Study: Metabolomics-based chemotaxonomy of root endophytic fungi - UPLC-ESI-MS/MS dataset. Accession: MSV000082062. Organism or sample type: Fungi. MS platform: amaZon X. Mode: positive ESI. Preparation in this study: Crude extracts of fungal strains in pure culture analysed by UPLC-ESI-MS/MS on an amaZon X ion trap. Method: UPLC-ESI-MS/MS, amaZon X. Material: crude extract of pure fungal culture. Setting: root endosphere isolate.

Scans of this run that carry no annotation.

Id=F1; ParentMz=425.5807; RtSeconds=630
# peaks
• 220.9489|999
• 407.1357|769
• 406.1003|425
• 409.1119|412
• 222.9704|304
• 408.1487|298
• 389.0622|216
• 388.1245|146
• 221.9546|98
• 343.1073|73
• 355.1345|48
• 369.0687|46
• 390.1267|45
• 379.1499|43
• 399.1763|35
• 405.1006|35
• 371.0817|34
• 256.9204|34
$$$$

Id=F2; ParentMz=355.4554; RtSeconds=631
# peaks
• 165.0461|999
• 191.1432|426
• 177.1446|286
• 203.1680|217
• 189.1588|166
• 163.0949|155
• 327.1622|81
• 167.1009|75
• 205.0597|73
• 337.2349|66
• 231.1128|65
• 179.0403|63
• 121.1615|57
• 135.0943|55
• 245.1152|50
• 299.0729|46
• 285.0837|43
• 259.1147|43
$$$$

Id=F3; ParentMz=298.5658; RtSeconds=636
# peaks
• 292.3345|999
• 280.9906|644
• 198.9594|577
• 278.2408|477
• 113.1107|113
$$$$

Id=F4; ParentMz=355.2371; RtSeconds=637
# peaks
• 165.0203|999
• 191.1777|659
• 203.1384|289
• 177.1115|233
• 189.1524|218
• 163.0833|146
• 259.1044|130
• 337.1224|126
• 205.0982|120
• 245.0577|116
• 167.0225|113
• 231.0412|101
• 121.0900|96
• 327.2159|80
• 133.0979|75
• 178.1518|65
• 190.1094|65
• 135.1396|61
$$$$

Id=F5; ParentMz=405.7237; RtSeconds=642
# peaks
• 387.1369|999
• 198.9943|483
• 281.0582|275
• 389.1143|265
• 388.0886|244
• 213.0218|217
• 201.0074|199
• 267.0559|105
• 377.1388|77
• 283.0469|73
• 214.9753|68
• 282.0580|61
• 359.1000|58
• 199.9930|46
• 331.0042|45
• 171.0074|45
• 239.0286|44
• 226.9665|41
$$$$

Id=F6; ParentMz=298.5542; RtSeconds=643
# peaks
• 200.9142|999
• 270.1777|515
• 165.1145|255
• 229.9901|161
• 279.2368|120
• 143.9500|43
$$$$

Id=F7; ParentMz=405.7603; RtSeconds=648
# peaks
• 387.1222|999
• 198.9931|493
• 389.1273|409
• 281.0619|281
• 388.1117|241
• 213.0336|231
• 201.0222|179
• 267.0782|107
• 377.2115|95
• 359.1242|90
• 321.1157|83
• 283.0667|62
• 215.0652|56
• 333.1340|54
• 239.0045|54
• 175.1964|41
• 200.0238|40
• 187.1787|37
$$$$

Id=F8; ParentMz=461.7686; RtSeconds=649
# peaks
• 263.1543|999
• 220.9663|791
• 222.9245|202
• 429.1629|105
• 264.1985|65
• 433.2269|59
• 221.9653|53
• 415.1535|31
• 443.0874|29
• 431.1590|29
• 430.2420|27
• 239.0218|20
• 425.2227|18
• 442.0712|17
• 265.1863|16
• 388.1082|16
• 405.0551|15
• 348.9590|14
$$$$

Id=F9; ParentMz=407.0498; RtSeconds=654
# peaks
• 389.1488|999
• 361.1553|229
• 379.1907|204
• 390.1707|193
• 177.1705|133
• 199.0146|76
• 211.0413|54
• 265.0444|46
• 380.1924|41
• 121.1314|31
• 362.1455|25
• 170.9788|24
• 203.2130|21
• 178.1475|21
• 225.0361|19
• 387.1881|18
• 319.0763|18
• 212.9712|15
$$$$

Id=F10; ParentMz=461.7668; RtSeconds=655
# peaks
• 380.3078|999
• 443.0288|993
• 263.1657|932
• 220.9463|785
• 377.0227|506
• 363.2621|467
• 378.9513|418
• 444.2273|347
• 445.0382|340
• 245.0711|278
• 222.8805|254
• 324.9515|218
• 443.2850|197
• 364.3342|195
• 378.2108|195
• 425.3112|188
• 381.1419|165
• 359.2501|164
$$$$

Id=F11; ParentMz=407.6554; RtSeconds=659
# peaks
• 389.1463|999
• 361.1637|226
• 391.1378|219
• 390.1532|185
• 379.1841|179
• 177.1566|98
• 362.1448|72
• 199.0124|58
• 211.0695|55
• 363.1192|50
• 200.9986|45
• 380.2027|43
• 265.0071|27
• 267.0168|27
• 381.1998|21
• 170.9798|21
• 319.1394|16
• 213.0039|16
$$$$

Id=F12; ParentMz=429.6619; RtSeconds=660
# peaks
• 220.9433|999
• 222.9703|158
• 221.9055|115
• 412.4543|90
• 365.1754|67
• 401.1854|66
• 325.3156|59
• 410.2406|55
• 275.0225|49
• 324.2719|22
• 256.9900|22
• 292.0220|16
• 231.2090|16
• 254.7845|15
• 149.9902|13
• 305.0509|13
• 309.2075|11
• 310.3025|11
$$$$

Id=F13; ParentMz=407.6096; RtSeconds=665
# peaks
• 389.1451|999
• 391.1410|253
• 390.1252|242
• 361.1470|162
• 379.1555|135
• 198.9922|99
• 177.1560|81
• 388.1477|54
• 362.2101|47
• 363.1438|44
• 200.9447|43
• 211.0385|38
• 380.1437|33
• 381.2018|25
• 221.1283|25
• 199.9867|25
• 149.1565|24
• 238.9687|21
$$$$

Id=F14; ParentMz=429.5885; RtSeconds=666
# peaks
• 311.3136|999
• 220.9580|557
• 410.3216|323
• 324.2366|322
• 411.1656|314
• 222.9570|298
• 312.3310|244
• 412.3630|237
• 390.2708|232
• 391.2021|173
• 221.9394|172
• 409.3654|152
• 296.3656|121
• 401.1566|120
• 393.3404|120
• 197.0898|119
• 309.1003|114
• 343.3037|107
$$$$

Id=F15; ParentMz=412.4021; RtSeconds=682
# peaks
• 392.1518|999
• 393.1331|190
• 324.0837|159
• 394.2276|151
• 391.1723|91
• 200.9487|52
• 287.1213|39
• 201.9567|35
• 395.2541|29
• 190.1108|27
• 323.0821|21
• 242.9752|19
• 285.1887|19
• 391.6808|17
• 374.0979|17
• 178.0624|16
• 163.1173|15
• 202.9461|13
$$$$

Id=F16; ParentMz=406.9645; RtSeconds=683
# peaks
• 389.1431|999
• 390.1466|218
• 321.1055|156
• 199.0182|150
• 293.0621|41
• 189.1736|39
• 177.2273|36
• 241.0069|25
• 163.1740|23
• 201.0031|22
• 227.0660|21
• 191.2050|19
• 371.1635|18
• 199.9919|18
• 322.0667|17
• 387.1951|17
• 333.1331|13
• 135.1471|13
$$$$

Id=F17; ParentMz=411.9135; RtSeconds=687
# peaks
• 392.1124|999
• 393.1141|135
• 324.0532|110
• 200.9525|41
• 201.9709|29
• 394.1428|27
• 296.0133|27
• 323.0593|22
• 190.0936|22
• 177.1903|21
• 374.2090|17
• 164.0788|14
• 202.9532|14
• 192.1780|12
$$$$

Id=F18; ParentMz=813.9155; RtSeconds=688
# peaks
• 389.1284|999
• 407.1691|775
• 390.1164|222
• 293.0798|181
• 408.1394|153
• 435.1240|118
• 321.0955|109
• 406.6904|70
• 372.1626|64
• 795.2977|51
• 231.0076|46
• 615.4909|44
• 418.2643|43
• 295.2093|41
• 399.1243|39
• 333.0151|39
• 417.1829|37
• 407.8356|35
$$$$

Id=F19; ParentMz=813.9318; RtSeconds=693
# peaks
• 794.2998|999
• 407.1762|957
• 793.2927|935
• 389.1261|743
• 795.3008|657
• 408.1565|418
• 427.1754|372
• 767.3223|368
• 406.2071|360
• 425.1919|358
• 409.1391|350
• 796.2923|244
• 424.2451|243
• 426.2809|225
• 405.1278|222
• 797.2849|182
• 393.1563|165
• 428.1864|156
$$$$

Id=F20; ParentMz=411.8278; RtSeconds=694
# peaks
• 391.1520|999
• 392.1538|948
• 200.9865|150
• 393.1657|139
• 323.0451|128
• 394.2143|120
• 324.1036|95
• 189.1428|42
• 177.1694|37
• 283.0859|30
• 213.0272|29
• 296.0497|28
• 309.0597|27
• 364.1168|27
• 202.0652|24
• 395.2173|24
• 363.0600|22
• 381.1365|21
$$$$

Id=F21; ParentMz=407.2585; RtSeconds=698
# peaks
• 387.1554|999
• 389.1341|662
• 199.0059|297
• 388.1430|244
• 390.1380|168
• 201.0066|139
• 267.0403|108
• 227.0432|101
• 139.1458|82
• 377.2125|81
• 363.1780|53
• 269.0671|51
• 359.1321|45
• 379.1821|42
• 321.0903|42
• 213.0170|40
• 211.0641|38
• 239.0314|37
$$$$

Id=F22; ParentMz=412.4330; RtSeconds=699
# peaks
• 392.1284|999
• 393.1129|433
• 394.2080|393
• 285.1348|125
• 384.1457|111
• 396.3540|107
• 287.1380|94
• 201.9742|92
• 324.1022|91
• 179.0863|89
• 382.2228|88
• 283.2632|87
• 187.0006|72
• 313.1039|66
• 352.3346|54
• 191.1510|49
• 227.1273|46
• 178.1646|45
$$$$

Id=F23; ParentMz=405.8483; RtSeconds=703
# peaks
• 387.1409|999
• 389.1379|401
• 199.0182|311
• 388.1292|203
• 201.0478|116
• 267.0544|110
• 227.0144|91
• 139.1427|74
• 212.9915|66
• 377.1965|65
• 293.0716|56
• 363.0502|51
• 359.1253|46
• 239.0150|38
• 211.0552|38
• 177.2213|37
• 265.0197|36
• 269.0793|35
$$$$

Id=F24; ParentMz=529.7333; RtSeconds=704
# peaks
• 427.1537|999
• 429.1006|333
• 428.1485|245
• 390.0561|17
• 220.9473|13
$$$$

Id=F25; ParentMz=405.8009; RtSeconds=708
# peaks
• 387.1401|999
• 389.1064|829
• 198.9865|378
• 388.1470|269
• 201.0566|152
• 267.0367|147
• 227.0119|113
• 377.1387|106
• 293.0767|73
• 213.0091|68
• 386.3048|67
• 361.1332|61
• 139.1624|60
• 239.0119|54
• 265.0527|52
• 363.1795|51
• 379.1458|49
• 359.0650|42
$$$$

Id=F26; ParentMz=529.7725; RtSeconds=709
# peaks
• 427.1288|999
• 429.1253|298
• 428.1545|262
• 511.3143|57
• 329.2109|22
• 485.0627|19
• 510.1012|18
• 513.1371|17
• 291.0966|14
• 503.1946|14
• 512.2542|14
• 317.2345|13
• 483.0196|13
• 267.9594|12
• 288.0399|11
$$$$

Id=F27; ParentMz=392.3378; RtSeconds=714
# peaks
• 374.3197|999
• 375.2749|239
• 372.3470|105
• 373.3134|44
• 247.2363|19
• 212.1090|16
• 184.0607|14
• 376.2965|13
• 128.0835|11
• 273.2789|10
• 235.2090|10
$$$$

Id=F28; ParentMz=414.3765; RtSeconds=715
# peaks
• 396.2101|999
• 287.0593|905
• 331.0758|799
• 394.2588|575
• 288.1557|566
• 395.2096|510
• 255.2407|412
• 388.0781|403
• 190.1773|394
• 192.9513|335
• 242.1780|326
• 360.0809|306
• 307.1155|299
• 389.2097|287
• 272.2093|270
• 396.9294|249
• 285.1465|240
• 369.0532|202
$$$$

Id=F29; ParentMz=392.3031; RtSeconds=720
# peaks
• 374.3147|999
• 372.3408|718
• 375.2959|251
• 373.3206|213
• 191.1642|45
• 212.1063|45
• 194.0951|35
• 215.1998|29
• 200.1006|25
• 302.2241|17
• 235.1909|16
• 128.1146|14
• 213.1902|13
• 247.2730|13
• 182.1236|13
• 192.1958|12
• 264.2429|11
• 184.1219|10
$$$$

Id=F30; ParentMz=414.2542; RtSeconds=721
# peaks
• 395.2838|999
• 396.3144|758
• 394.1813|539
• 397.1939|320
• 287.1977|290
• 215.1669|190
• 255.0291|172
• 354.2313|160
• 311.1371|153
• 179.0075|142
• 185.1128|141
• 196.9593|140
• 367.2418|135
• 355.2627|134
• 159.0604|133
• 329.1542|133
• 381.2288|127
• 285.2385|112
$$$$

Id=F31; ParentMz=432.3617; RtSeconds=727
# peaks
• 372.2637|999
• 414.2516|360
• 373.2229|322
• 194.1003|274
• 254.1442|268
• 354.2561|260
• 182.1329|257
• 215.1578|236
• 390.2341|225
• 191.1916|192
• 243.2341|133
• 311.2711|130
• 140.1091|124
• 415.2148|113
• 344.1962|101
• 271.1818|94
• 355.1610|80
• 242.0971|78
$$$$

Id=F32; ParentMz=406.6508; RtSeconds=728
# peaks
• 389.1457|999
• 387.1402|777
• 198.9908|343
• 388.1624|208
• 390.1526|143
• 201.0451|140
• 254.9953|123
• 267.0567|109
• 281.0917|100
• 361.1150|93
• 213.0002|62
• 379.1527|58
• 265.0721|58
• 293.0646|54
• 321.0923|48
• 199.9488|46
• 359.1732|45
• 177.1610|44
$$$$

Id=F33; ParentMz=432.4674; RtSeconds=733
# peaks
• 372.2606|999
• 414.2985|682
• 311.3123|527
• 415.1820|475
• 354.2722|424
• 390.3104|351
• 254.1386|348
• 312.3719|307
• 194.1244|249
• 182.1426|238
• 373.2658|214
• 191.1364|178
• 387.1405|165
• 140.1491|146
• 215.2287|143
• 184.0433|114
• 271.1703|113
• 212.0382|92
$$$$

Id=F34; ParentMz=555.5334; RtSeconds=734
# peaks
• 443.1232|999
• 445.1444|304
• 444.1220|237
• 425.1194|174
• 427.1142|112
• 511.1931|107
• 513.1541|57
• 426.1480|54
• 413.2182|36
• 442.1366|26
• 512.2014|25
• 538.9990|20
• 371.3041|19
• 350.0680|16
• 419.1555|12
• 537.2338|11
• 414.2741|10
$$$$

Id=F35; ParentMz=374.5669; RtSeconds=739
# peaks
• 177.1115|999
• 121.0991|540
• 135.1010|434
• 245.1702|432
• 175.1155|326
• 273.1904|255
• 255.2011|249
• 109.1369|228
• 217.1591|220
• 203.1116|217
• 355.1665|202
• 161.1594|195
• 147.1255|187
• 119.1209|179
• 199.1162|172
• 189.1632|169
• 163.1876|168
• 274.2604|140
$$$$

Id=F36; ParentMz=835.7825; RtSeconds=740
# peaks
• 445.1445|999
• 427.1125|451
• 446.1348|197
• 428.1565|119
• 447.0803|106
• 383.1448|72
• 815.2517|59
• 411.2206|55
• 429.0865|50
• 409.1519|38
• 816.2664|35
• 413.1031|32
• 429.2610|32
• 817.3220|29
• 407.0648|24
• 719.2618|24
• 443.1264|24
• 818.3622|21
$$$$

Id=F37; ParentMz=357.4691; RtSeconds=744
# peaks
• 165.0642|999
• 179.0643|126
• 339.2111|108
• 166.0486|79
• 163.0736|71
• 261.0944|50
• 275.1241|49
• 191.1770|45
• 247.1104|44
• 233.0736|43
• 207.0733|28
• 289.1775|26
• 221.0247|22
• 205.1489|21
• 123.1485|19
• 149.1578|19
• 287.1564|18
• 301.2291|18
$$$$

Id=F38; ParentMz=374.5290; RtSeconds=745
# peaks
• 355.1691|999
• 177.1487|450
• 165.0022|362
• 356.2103|354
• 345.1902|312
• 121.1506|221
• 287.1123|207
• 249.1387|191
• 203.1654|150
• 147.0884|126
• 189.1809|125
• 109.0984|123
• 245.2049|116
• 163.1172|115
• 346.1455|113
• 191.1340|97
• 250.1456|94
• 161.1913|87
$$$$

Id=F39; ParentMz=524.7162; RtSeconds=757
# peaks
• 410.2554|999
• 412.2486|400
• 411.2952|309
• 413.2966|120
• 509.2744|96
• 327.2158|57
• 479.0558|20
• 414.2869|19
• 508.2907|15
• 505.4136|13
• 456.7724|12
• 176.9755|12
• 398.2094|11
• 390.1788|11
• 451.0844|11
• 392.3102|10
• 195.1763|10
• 270.0226|10
$$$$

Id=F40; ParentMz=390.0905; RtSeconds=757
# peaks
• 372.2871|999
• 373.2969|303
• 135.0973|214
• 251.0192|127
• 259.1888|100
• 287.1824|99
• 175.1505|95
• 200.0730|92
• 191.1717|88
• 163.1825|85
• 371.2195|77
• 161.1110|74
• 215.2080|73
• 133.1737|73
• 189.0722|49
• 213.1096|47
• 149.0840|46
• 203.1989|45
$$$$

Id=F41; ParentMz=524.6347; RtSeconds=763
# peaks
• 410.2697|999
• 412.2700|820
• 411.2489|208
• 413.2998|167
• 327.2125|152
• 509.3736|85
• 414.3186|69
• 507.3323|31
• 505.2682|29
• 514.2375|19
• 283.0369|18
• 471.3919|17
• 489.0537|16
• 311.2194|14
• 506.0775|14
• 236.0910|14
• 508.4438|13
• 385.0258|13
$$$$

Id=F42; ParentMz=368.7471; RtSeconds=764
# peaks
• 324.3108|999
• 205.0219|599
• 352.1626|592
• 348.9009|524
• 297.2454|400
• 323.1673|383
• 125.1153|371
• 340.1473|351
• 133.0920|348
• 193.0842|316
• 349.2139|316
• 147.1156|302
• 351.3027|263
• 325.7134|246
• 357.7404|238
• 346.9314|223
• 282.2093|220
• 325.3669|210
$$$$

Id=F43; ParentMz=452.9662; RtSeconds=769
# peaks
• 312.3792|999
• 313.3544|218
• 172.2165|57
• 435.3322|41
• 184.1768|34
• 311.2809|16
• 429.7481|16
• 173.1676|11
• 257.0844|11
• 314.2747|11
$$$$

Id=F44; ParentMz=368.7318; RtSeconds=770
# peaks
• 324.3049|999
• 175.0810|626
• 327.1815|572
• 322.1420|411
• 351.1202|410
• 243.1154|290
• 350.4305|267
• 345.2798|246
• 135.1465|224
• 364.4270|209
• 338.1780|204
• 269.1020|194
• 271.8031|192
• 200.9282|186
• 109.0732|186
• 326.1256|176
• 346.2091|172
• 343.1588|169
$$$$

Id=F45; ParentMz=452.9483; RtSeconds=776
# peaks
• 411.2141|999
• 413.2110|904
• 309.1663|742
• 435.2772|717
• 325.0982|479
• 313.3347|448
• 410.2209|373
• 433.2370|252
• 405.1353|244
• 310.3868|242
• 295.1439|214
• 434.0218|200
• 432.0941|161
• 432.4275|160
• 431.7307|156
• 407.1287|143
• 408.1637|141
• 436.3632|136
$$$$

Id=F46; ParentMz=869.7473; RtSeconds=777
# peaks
• 445.1483|999
• 427.1472|459
• 446.1189|185
• 428.1428|79
• 447.1470|65
• 383.1485|50
• 409.1470|49
• 463.0859|34
• 429.1224|24
• 401.2166|13
• 849.2583|12
• 410.1171|10
$$$$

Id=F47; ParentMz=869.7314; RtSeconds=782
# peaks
• 445.1419|999
• 427.1687|420
• 671.3119|303
• 443.1466|280
• 463.1343|196
• 446.1669|181
• 849.2593|152
• 428.1466|123
• 851.2571|114
• 447.1648|109
• 429.1568|106
• 461.1531|101
• 672.2593|74
• 473.3090|63
• 669.2714|61
• 673.2971|56
• 444.1334|52
• 841.3201|52
$$$$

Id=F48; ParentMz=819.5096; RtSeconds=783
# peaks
• 447.1622|999
• 395.1913|435
• 413.1950|396
• 411.2534|260
• 448.1334|208
• 429.1595|190
• 445.1112|165
• 799.3055|152
• 427.1405|143
• 801.3027|131
• 619.3404|119
• 414.2149|94
• 249.1547|93
• 789.3531|76
• 428.1123|66
• 396.2251|65
• 449.1755|62
• 800.3328|59
$$$$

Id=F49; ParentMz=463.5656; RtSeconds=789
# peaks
• 355.2155|999
• 447.3240|913
• 445.2614|647
• 321.0022|545
• 183.0960|476
• 356.2616|411
• 446.1116|351
• 407.1463|283
• 171.1396|252
• 444.4002|239
• 389.0815|229
• 391.2439|228
• 427.3601|215
• 405.2580|211
• 416.3112|192
• 426.1700|191
• 379.0375|181
• 435.1132|179
$$$$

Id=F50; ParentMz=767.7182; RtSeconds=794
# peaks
• 395.2100|999
• 396.2106|236
• 747.3342|222
• 749.4053|175
• 748.4152|127
• 343.1608|120
• 445.1092|105
• 751.3834|103
• 393.1184|103
• 729.3010|94
• 750.3043|80
• 569.3705|76
• 739.3741|68
• 367.2514|67
• 429.1375|66
• 443.1319|64
• 731.2988|62
• 512.1417|55
$$$$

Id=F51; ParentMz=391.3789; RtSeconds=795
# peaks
• 198.9895|999
• 372.2681|678
• 373.2329|265
• 374.3018|201
• 212.9990|156
• 191.1145|144
• 199.9862|120
• 200.9707|117
• 240.9930|74
• 251.0455|74
• 295.0415|74
• 281.0409|68
• 335.1028|63
• 212.1423|59
• 267.1213|55
• 194.0760|48
• 149.1557|45
• 255.1102|42
$$$$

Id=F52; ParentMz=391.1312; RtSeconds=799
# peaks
• 372.2627|999
• 199.0004|477
• 373.2130|334
• 374.2572|136
• 213.0540|102
• 177.1649|72
• 191.1691|70
• 371.1693|63
• 212.1282|57
• 271.1334|54
• 250.9990|54
• 195.0774|48
• 281.1484|43
• 215.1196|43
• 149.0536|41
• 200.9324|41
• 192.1392|41
• 307.1262|38
$$$$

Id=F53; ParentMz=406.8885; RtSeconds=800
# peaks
• 389.0984|999
• 387.1560|586
• 198.9849|362
• 321.1059|357
• 388.1325|157
• 213.0143|126
• 390.1031|101
• 361.2065|72
• 177.1644|71
• 281.1148|66
• 195.1272|61
• 373.2300|60
• 201.0874|58
• 239.0537|52
• 227.0586|52
• 266.9686|47
• 225.0179|46
• 211.0907|41
$$$$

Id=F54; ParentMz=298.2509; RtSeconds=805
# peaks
• 279.2520|999
• 268.1470|357
• 148.1397|276
• 262.2407|173
• 177.2269|172
• 252.8652|151
• 225.9594|146
• 278.1780|137
• 243.2401|131
• 223.0037|122
• 133.1233|105
• 165.0845|105
• 239.1758|99
• 209.9282|91
• 261.0840|74
• 178.1465|73
• 199.0526|72
• 114.1469|68
$$$$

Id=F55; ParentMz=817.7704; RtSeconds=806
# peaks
• 619.3226|999
• 413.2401|567
• 789.3295|451
• 621.3303|450
• 653.3307|432
• 393.1971|403
• 620.3149|368
• 411.1912|360
• 791.3734|354
• 445.1916|287
• 395.2393|268
• 447.2219|246
• 790.3227|233
• 429.1811|211
• 412.2688|194
• 427.1583|165
• 655.2425|147
• 654.2929|137
$$$$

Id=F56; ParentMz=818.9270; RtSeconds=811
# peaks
• 427.1819|999
• 429.1402|381
• 428.1698|299
• 413.2232|101
• 621.3442|98
• 791.3553|76
• 430.1214|50
• 655.2966|48
• 447.1596|45
• 622.3545|43
• 414.2545|32
• 395.2536|26
• 792.2807|22
• 412.2906|21
• 457.3646|18
• 656.2656|17
• 411.2406|14
• 619.3531|13
$$$$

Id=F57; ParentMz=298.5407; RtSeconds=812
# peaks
• 278.9064|999
• 282.3033|478
• 262.9311|359
• 201.0166|350
• 239.0591|299
• 215.9276|238
• 174.9558|229
• 268.2554|217
• 268.8044|207
• 211.1782|198
• 103.0530|143
• 283.3400|143
• 214.8962|141
• 199.2086|119
• 186.2085|117
• 118.9899|110
• 221.1149|93
• 252.8441|88
$$$$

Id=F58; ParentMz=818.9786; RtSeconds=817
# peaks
• 427.1646|999
• 429.1334|386
• 413.2453|269
• 428.1396|257
• 412.2706|128
• 619.2994|128
• 791.3552|123
• 395.2440|107
• 621.3709|100
• 445.1675|85
• 799.3332|82
• 789.3344|77
• 620.2888|70
• 655.3326|68
• 430.1469|68
• 411.3061|68
• 414.2350|63
• 800.4305|58
$$$$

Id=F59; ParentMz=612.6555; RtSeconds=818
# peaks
• 595.3707|999
• 596.3726|213
• 371.2182|108
• 313.2182|88
• 357.2529|59
• 372.2031|37
• 507.4230|31
• 283.2830|28
• 551.2332|28
• 415.2133|28
• 265.1737|23
• 177.0634|23
• 314.2892|19
• 597.4454|17
• 358.2690|16
• 356.0590|15
• 593.4121|13
• 579.4192|13
$$$$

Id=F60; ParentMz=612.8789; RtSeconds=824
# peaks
• 595.3512|999
• 283.2617|851
• 255.2425|802
• 415.2092|249
• 596.3414|245
• 307.3010|200
• 597.3160|180
• 595.0027|167
• 356.0228|151
• 256.2209|144
• 371.1260|139
• 284.2184|109
• 357.0583|94
• 594.5194|75
• 313.3116|75
• 594.2551|74
• 354.9954|73
• 309.1179|60
$$$$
